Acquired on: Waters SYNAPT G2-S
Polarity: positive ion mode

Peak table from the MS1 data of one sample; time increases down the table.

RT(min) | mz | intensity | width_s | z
11.68 | 161.132 | 1.1e3 | 12 | -
11.68 | 551.483 | 1.0e3 | 17 | -
11.76 | 171.118 | 2.1e3 | 29 | -
11.76 | 603.315 | 1.4e3 | 33 | 1
11.76 | 118.065 | 1.2e3 | 29 | -
11.82 | 125.107 | 2.3e3 | 215 | -
11.82 | 647.342 | 1.2e3 | 37 | -
11.90 | 171.149 | 4.4e3 | 192 | -
11.90 | 773.571 | 3.5e3 | 29 | -
11.90 | 540.446 | 1.2e3 | 20 | -
11.90 | 109.076 | 1.2e3 | 81 | -
11.96 | 834.679 | 1.5e4 | 20 | -
11.96 | 679.290 | 4.3e3 | 29 | 1
11.96 | 663.316 | 4.3e3 | 41 | 1
11.96 | 707.341 | 3.2e3 | 29 | 1
11.96 | 810.600 | 2.9e3 | 25 | 1
11.96 | 561.376 | 2.9e3 | 20 | 1
11.96 | 545.401 | 2.5e3 | 29 | 1
11.96 | 605.402 | 2.2e3 | 25 | -
11.96 | 747.557 | 1.4e3 | 29 | -
11.96 | 632.633 | 1.1e3 | 12 | -
12.04 | 723.315 | 4.4e3 | 29 | 1
12.04 | 751.366 | 1.7e3 | 37 | 1
12.04 | 649.430 | 1.5e3 | 24 | 1
12.04 | 832.581 | 1.3e3 | 32 | -
12.10 | 765.522 | 1.5e5 | 17 | 1
12.10 | 749.547 | 7.3e4 | 25 | 1
12.10 | 839.640 | 5.0e3 | 20 | -
12.10 | 767.340 | 2.7e3 | 29 | 1
12.10 | 589.428 | 1.9e3 | 17 | 1
12.10 | 175.133 | 1.0e3 | 107 | -
12.10 | 441.297 | 1.0e3 | 15 | -
12.16 | 610.184 | 3.2e4 | 15 | -
12.16 | 355.069 | 1.8e3 | 37 | -
12.24 | 537.395 | 1.3e6 | 13 | 1
12.24 | 515.413 | 6.8e5 | 13 | 1
12.24 | 329.214 | 1.0e5 | 13 | -
12.24 | 560.470 | 8.0e4 | 13 | -
12.24 | 347.225 | 9.8e3 | 17 | -
12.24 | 331.210 | 4.6e3 | 13 | -
